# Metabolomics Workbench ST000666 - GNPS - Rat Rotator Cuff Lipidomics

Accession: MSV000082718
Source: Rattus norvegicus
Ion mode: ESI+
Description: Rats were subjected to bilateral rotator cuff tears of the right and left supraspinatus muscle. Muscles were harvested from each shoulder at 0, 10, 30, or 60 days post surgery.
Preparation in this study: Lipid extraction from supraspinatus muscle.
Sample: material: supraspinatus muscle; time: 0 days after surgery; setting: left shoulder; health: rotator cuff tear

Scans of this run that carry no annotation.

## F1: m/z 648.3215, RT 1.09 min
{"mass": [184.0728, 478.2611, 534.2864, 557.1628, 589.2543, 596.3551, 616.1740, 616.3300, 616.3668, 648.3216], "ab": [22, 9, 19, 18, 8, 47, 100, 13, 7, 85]}

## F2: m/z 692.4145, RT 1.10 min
{"mass": [184.0725, 478.2587, 534.2847, 596.3585, 616.1783, 632.3419, 648.3239, 648.3821, 656.3920, 692.4122], "ab": [31, 3, 7, 4, 9, 5, 27, 17, 3, 100]}

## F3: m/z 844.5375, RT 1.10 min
{"mass": [184.0726, 616.1719, 632.3412, 648.3239, 648.3849, 656.3858, 692.4102, 826.5217, 844.5319], "ab": [25, 3, 4, 7, 4, 3, 88, 18, 100]}

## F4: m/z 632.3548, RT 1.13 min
{"mass": [184.0729, 427.3031, 449.2888, 494.3258, 550.3328, 568.3403, 573.2800, 622.3704, 632.3528], "ab": [21, 2, 15, 2, 2, 37, 21, 63, 100]}

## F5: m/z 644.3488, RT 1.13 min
{"mass": [184.0733, 449.2878, 518.3040, 568.3411, 573.2800, 585.2802, 622.3731, 632.1773, 632.3538, 644.3575], "ab": [4, 27, 4, 24, 25, 2, 36, 2, 100, 18]}

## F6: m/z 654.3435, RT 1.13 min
{"mass": [184.0729, 449.2832, 568.3365, 573.2802, 596.3555, 622.3725, 632.3519, 644.3561, 644.4108, 654.3438], "ab": [12, 15, 22, 21, 13, 37, 100, 30, 6, 21]}

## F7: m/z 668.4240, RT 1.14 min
{"mass": [184.0729, 573.2808, 596.3568, 610.3718, 622.3699, 632.3568, 644.3503, 654.3577, 654.3971, 668.4152], "ab": [37, 11, 10, 100, 12, 37, 10, 13, 12, 26]}

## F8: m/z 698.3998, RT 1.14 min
{"mass": [184.0726, 610.3701, 622.3705, 632.3525, 668.3073, 668.3778, 668.4114, 672.4051, 690.4157, 698.4080], "ab": [40, 74, 8, 18, 6, 10, 12, 6, 100, 27]}

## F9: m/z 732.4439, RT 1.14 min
{"mass": [184.0727, 610.3746, 632.3544, 668.3675, 668.4099, 672.3822, 690.3866, 690.4247, 698.4037, 732.4392], "ab": [44, 55, 8, 7, 11, 10, 23, 44, 45, 100]}

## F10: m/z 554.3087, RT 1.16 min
{"mass": [142.0259, 149.0222, 205.0853, 279.0923, 279.1587, 313.2720, 362.2449, 413.2889, 478.3234, 554.3093], "ab": [7, 21, 5, 5, 6, 8, 9, 44, 100, 51]}

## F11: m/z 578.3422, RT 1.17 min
{"mass": [184.0725, 279.1572, 313.2793, 362.2476, 413.2883, 437.2873, 478.3227, 520.3416, 554.3126, 578.3420], "ab": [46, 8, 9, 13, 75, 16, 100, 26, 84, 83]}

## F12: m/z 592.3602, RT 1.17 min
{"mass": [184.0723, 413.2899, 439.3043, 451.3057, 478.3267, 554.3130, 574.3115, 578.3400, 580.3247, 580.3571], "ab": [53, 10, 24, 25, 20, 18, 9, 23, 27, 100]}

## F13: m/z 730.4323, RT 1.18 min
{"mass": [184.0731, 513.1976, 571.3690, 610.3719, 684.3897, 684.4315, 694.3758, 694.4041, 712.3992, 730.4257], "ab": [26, 2, 2, 73, 11, 2, 2, 3, 33, 100]}

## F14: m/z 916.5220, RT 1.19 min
{"mass": [184.0726, 610.3674, 684.3868, 712.3784, 712.4149, 730.3139, 730.4289, 882.5134, 898.5046, 916.5187], "ab": [12, 14, 2, 3, 4, 2, 42, 2, 14, 100]}

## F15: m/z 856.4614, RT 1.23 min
{"mass": [184.0733, 503.1886, 544.3419, 650.3659, 650.4059, 662.2147, 662.4003, 838.4294, 838.4650, 856.4678], "ab": [19, 4, 6, 5, 8, 5, 100, 2, 3, 73]}

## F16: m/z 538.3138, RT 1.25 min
{"mass": [175.0616, 184.0729, 266.2840, 364.2614, 397.2973, 442.3562, 448.3434, 472.3432, 538.3157], "ab": [2, 4, 9, 40, 2, 3, 53, 100, 37]}

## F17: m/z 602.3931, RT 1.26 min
{"mass": [184.0730, 407.2602, 507.2498, 531.2527, 542.3237, 544.3422, 548.2752, 566.3248, 590.3260, 602.3947], "ab": [55, 4, 14, 12, 5, 100, 13, 39, 31, 9]}

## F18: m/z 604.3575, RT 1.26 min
{"mass": [184.0728, 531.2518, 544.3411, 546.3481, 548.2726, 566.3226, 590.3237, 602.3420, 602.3887, 604.3602], "ab": [49, 8, 100, 7, 5, 19, 17, 13, 7, 44]}

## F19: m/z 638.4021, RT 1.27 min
{"mass": [184.0731, 507.2436, 544.3397, 548.2720, 566.3284, 590.3203, 602.3331, 602.3893, 604.3630, 638.4019], "ab": [42, 1, 20, 2, 5, 3, 3, 2, 17, 100]}

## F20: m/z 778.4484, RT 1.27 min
{"mass": [184.0728, 616.1754, 638.4042, 674.3505, 674.4056, 724.4213, 742.4255, 744.4410, 760.4429, 778.4510], "ab": [23, 4, 12, 2, 26, 3, 54, 2, 7, 100]}

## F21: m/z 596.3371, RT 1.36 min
{"mass": [184.0731, 361.2747, 362.2466, 455.3374, 502.2924, 562.3502, 578.3388, 596.3389], "ab": [37, 17, 1, 4, 14, 1, 1, 100]}

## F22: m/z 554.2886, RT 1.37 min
{"mass": [387.2899, 413.2689, 520.3387, 528.3093, 554.2874], "ab": [63, 100, 16, 29, 72]}

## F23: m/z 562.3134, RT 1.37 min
{"mass": [387.2899, 413.2692, 421.2946, 520.3389, 528.3075, 554.2890, 562.3118], "ab": [19, 100, 17, 4, 12, 57, 26]}

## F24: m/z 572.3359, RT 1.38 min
{"mass": [184.0730, 185.0768, 413.2699, 421.2980, 552.3442, 554.2870, 562.3079, 570.3549, 572.3345], "ab": [88, 2, 9, 4, 4, 9, 5, 100, 69]}

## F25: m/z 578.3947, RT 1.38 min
{"mass": [184.0731, 390.2727, 413.2720, 502.3458, 520.3405, 554.2916, 562.3099, 570.3562, 572.3362, 578.3959], "ab": [83, 4, 6, 3, 100, 7, 3, 80, 90, 7]}

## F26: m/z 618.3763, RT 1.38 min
{"mass": [184.0732, 477.3218, 502.3262, 520.3395, 558.2889, 570.3516, 572.3352, 578.3441, 600.3240, 618.3753], "ab": [38, 4, 1, 22, 1, 8, 11, 8, 2, 100]}

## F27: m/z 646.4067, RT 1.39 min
{"mass": [184.0723, 520.3392, 578.3359, 588.3257, 616.3536, 617.4211, 618.1808, 618.3738, 634.3690, 634.4512], "ab": [54, 6, 5, 9, 6, 9, 4, 80, 100, 41]}

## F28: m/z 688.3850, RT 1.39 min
{"mass": [184.0728, 572.3432, 587.3016, 617.4218, 618.3761, 629.3386, 634.3682, 634.4460, 646.3691, 670.4092], "ab": [43, 6, 5, 6, 41, 10, 43, 20, 100, 7]}

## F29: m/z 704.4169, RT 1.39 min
{"mass": [184.0728, 618.3754, 629.3408, 634.3707, 634.4507, 646.3727, 646.4119, 686.4083, 688.4106, 704.4164], "ab": [28, 6, 2, 8, 4, 17, 2, 6, 38, 100]}

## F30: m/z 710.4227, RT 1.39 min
{"mass": [184.0728, 618.3672, 646.3721, 652.3829, 674.3979, 686.4118, 688.4164, 692.4084, 704.4145, 710.4208], "ab": [35, 4, 11, 3, 2, 9, 17, 5, 100, 78]}
